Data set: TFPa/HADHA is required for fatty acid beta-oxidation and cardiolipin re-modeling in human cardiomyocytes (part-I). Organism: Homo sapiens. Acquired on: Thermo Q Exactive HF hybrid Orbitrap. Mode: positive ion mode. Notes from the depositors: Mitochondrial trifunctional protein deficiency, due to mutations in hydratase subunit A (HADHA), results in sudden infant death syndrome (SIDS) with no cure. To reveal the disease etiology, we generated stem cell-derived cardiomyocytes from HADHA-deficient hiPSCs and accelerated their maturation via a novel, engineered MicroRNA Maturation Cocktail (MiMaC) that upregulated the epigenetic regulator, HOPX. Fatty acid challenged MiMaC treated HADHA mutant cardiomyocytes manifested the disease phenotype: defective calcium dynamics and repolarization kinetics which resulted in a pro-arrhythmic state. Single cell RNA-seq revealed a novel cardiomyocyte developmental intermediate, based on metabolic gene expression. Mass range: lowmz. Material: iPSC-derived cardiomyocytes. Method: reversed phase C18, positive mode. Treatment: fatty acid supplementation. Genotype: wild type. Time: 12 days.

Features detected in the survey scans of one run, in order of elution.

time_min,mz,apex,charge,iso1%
6.38,1130.753,2.0e5,1,81
6.38,754.574,8.1e5,1,65
6.38,774.637,7.7e5,-,-
6.38,582.582,3.9e5,1,51
6.38,776.556,3.1e5,1,44
6.38,196.180,1.6e5,-,-
6.38,798.538,1.5e5,-,-
6.39,196.159,1.4e5,-,-
6.40,142.004,1.8e5,-,-
6.41,565.567,3.3e5,1,53
6.41,450.358,1.5e5,-,-
6.41,568.566,1.4e5,-,-
6.41,775.640,4.0e5,-,-
6.41,152.047,3.0e5,-,-
6.41,652.672,1.7e5,-,-
6.42,214.112,1.6e5,-,-
6.43,211.194,5.8e5,-,-
6.43,548.503,2.2e5,-,-
6.44,214.102,8.7e5,-,-
6.44,226.951,2.5e5,-,-
6.44,279.173,2.2e5,-,-
6.44,214.032,1.7e5,-,-
6.44,317.115,4.6e5,-,-
6.44,323.197,3.9e5,-,-
6.45,225.209,4.0e5,-,-
6.45,435.322,2.9e5,-,-
6.45,579.293,2.5e5,1,55
6.45,748.522,2.5e5,-,-
6.45,164.920,1.4e5,-,-
6.45,691.418,1.4e5,-,-
6.46,726.541,4.5e5,1,45
6.46,216.923,3.2e5,-,-
6.46,493.408,3.2e5,-,-
6.46,213.191,1.7e5,-,-
6.46,826.570,1.4e5,-,-
6.46,342.168,1.4e5,-,-
6.46,206.894,1.3e5,-,-
6.47,704.559,1.1e6,1,45
6.47,782.605,7.0e5,1,47
6.47,662.572,4.0e5,1,56
6.47,804.588,2.3e5,1,65
6.47,210.084,1.8e5,-,-
6.48,667.527,4.2e5,1,56
6.48,750.559,3.0e5,-,-
6.48,198.177,2.5e5,-,-
6.48,227.206,1.5e5,-,-
6.48,749.526,1.4e5,-,-
6.48,239.225,1.3e5,-,-
6.49,832.497,2.0e5,1,26
6.50,774.538,5.8e5,1,53
6.50,279.145,2.7e5,-,-
6.50,994.717,3.4e5,1,77
6.50,968.700,1.4e5,-,-
6.50,850.672,1.3e5,-,-
6.51,752.557,1.3e6,1,44
6.51,130.163,2.5e5,-,-
6.51,805.602,2.4e5,-,-
6.52,135.084,4.8e5,-,-
6.52,568.566,1.9e5,-,-
6.52,214.145,1.4e5,-,-
6.53,903.652,3.3e5,-,-
6.53,800.652,3.2e5,-,-
6.53,824.654,1.8e5,1,57
6.53,821.585,1.6e5,-,-
6.54,836.168,9.8e5,1,19
6.54,203.674,3.4e5,-,-
6.54,806.606,2.9e5,-,-
6.54,895.625,2.3e5,-,-
6.54,865.647,1.8e5,1,41
6.54,208.913,1.7e5,-,-
6.54,187.126,1.3e5,-,-
6.54,203.919,1.3e5,-,-
6.54,124.087,3.7e5,-,-
6.55,820.582,4.1e5,-,-
6.55,217.968,1.6e5,-,-
6.55,210.313,1.5e5,-,-
6.56,203.417,1.1e6,-,-
6.56,203.424,6.8e5,-,-
6.56,203.668,5.8e5,-,-
6.56,780.590,5.2e5,1,56
6.56,893.625,4.7e5,-,-
6.56,706.574,2.5e5,-,-
6.56,904.657,2.5e5,-,-
6.56,864.645,2.3e5,2,90
6.56,761.588,2.3e5,-,-
6.56,825.622,1.9e5,-,-
6.56,807.610,1.7e5,-,-
6.56,812.662,1.5e5,-,-
6.56,822.658,6.4e5,2,114
6.56,851.638,6.3e5,1,53
6.56,196.914,3.5e5,-,-
6.56,213.230,3.0e5,-,-
6.56,196.919,2.3e5,-,-
6.56,214.069,1.8e5,-,-
6.56,852.139,1.7e5,-,-
6.57,184.073,5.4e5,-,-
6.57,138.128,1.5e5,-,-
6.58,823.662,4.4e5,-,-
6.58,824.161,1.4e5,-,-
6.59,790.632,9.5e5,1,45
6.59,756.590,5.4e5,1,59
6.59,894.626,3.2e5,-,-
6.59,867.609,3.0e5,1,45
6.59,618.546,2.2e5,-,-
6.59,877.639,2.1e5,-,-
6.59,636.556,1.8e5,-,-
6.59,810.153,1.7e5,-,-
6.59,197.165,1.5e5,-,-
6.59,812.615,1.4e5,-,-
6.59,764.574,1.3e5,-,-
6.60,662.572,1.1e6,1,49
6.60,838.630,4.2e5,1,38
6.60,778.572,2.0e5,-,-
6.60,1148.325,1.6e5,-,-
6.60,371.240,1.5e5,-,-
6.60,214.147,2.3e5,-,-
6.60,304.212,1.3e5,-,-
6.61,217.965,1.3e5,-,-
6.62,667.527,9.4e5,1,43
6.62,130.161,4.0e5,-,-
6.62,839.700,1.9e5,-,-
6.62,623.502,1.7e5,-,-
6.62,214.030,1.5e5,-,-
6.62,196.159,1.4e5,-,-
6.62,146.063,1.6e5,-,-
6.62,664.457,1.5e5,-,-
6.62,537.395,1.4e5,-,-
6.63,575.515,4.6e5,-,-
6.63,649.517,1.7e5,1,32
6.64,644.561,1.9e5,-,-
6.64,694.545,1.5e5,-,-
6.65,632.598,1.2e6,1,45
6.65,569.433,1.1e6,-,-
6.65,137.127,2.6e5,-,-
6.65,149.060,2.1e5,-,-
6.65,164.921,1.7e5,-,-
6.65,137.374,1.6e5,-,-
6.65,149.030,1.6e5,-,-
6.65,419.352,1.1e6,1,32
6.65,618.582,1.0e6,1,51
6.65,531.477,9.3e5,1,43
6.65,604.567,4.5e5,1,46
6.65,842.664,4.4e5,1,55
6.65,137.123,4.3e5,-,-
6.65,492.440,3.7e5,1,41
6.65,688.587,3.2e5,1,62
6.65,185.115,1.4e5,-,-
6.66,239.149,1.4e5,-,-
6.67,570.437,4.3e5,1,30
6.67,590.551,3.0e5,1,56
6.67,693.542,2.1e5,-,-
6.67,751.561,1.5e5,-,-
6.67,206.894,1.3e5,-,-
6.68,196.159,1.4e5,-,-
6.68,164.930,1.3e5,-,-
6.68,149.016,1.7e5,-,-
6.71,551.503,5.3e5,1,53
6.71,649.455,2.4e5,-,-
6.71,607.470,3.2e5,1,41
6.71,656.619,2.3e5,1,44
6.71,659.483,1.5e5,-,-
6.72,1160.003,2.9e5,1,79
6.73,124.087,3.7e5,-,-
6.73,670.635,2.4e5,1,40
6.73,869.646,2.2e5,1,46
6.73,196.159,1.8e5,-,-
6.73,214.071,2.7e5,-,-
6.73,130.153,2.0e5,-,-
6.74,651.532,1.5e5,-,-
6.74,680.480,1.5e5,-,-
6.74,804.587,1.4e5,-,-
6.75,198.177,2.8e5,-,-
6.75,1186.018,2.1e5,1,56
6.75,218.920,1.6e5,-,-
6.76,596.598,5.4e5,1,46
6.76,313.274,5.3e5,-,-
6.76,663.453,2.6e5,-,-
6.76,419.316,1.8e5,-,-
6.76,1007.787,1.3e5,-,-
6.76,129.102,6.6e5,-,-
6.77,895.663,1.5e5,-,-
6.78,683.501,6.2e5,-,-
6.78,577.519,4.7e5,1,48
6.78,633.486,4.5e5,1,34
6.78,682.635,4.0e5,1,47
6.78,341.305,3.7e5,1,28
6.78,339.289,3.5e5,1,17
6.78,758.221,3.4e5,1,62
6.78,645.545,2.9e5,1,45
6.78,747.670,2.5e5,-,-
6.78,279.145,2.2e5,-,-
6.78,595.529,1.8e5,-,-
6.78,868.679,1.5e5,1,31
6.78,761.588,1.4e5,-,-
6.79,690.605,6.9e5,1,46
6.79,640.588,4.7e5,1,43
6.79,732.650,4.4e5,1,57
6.79,815.700,4.2e5,1,65
6.79,696.651,3.4e5,1,58
6.79,675.470,3.4e5,1,37
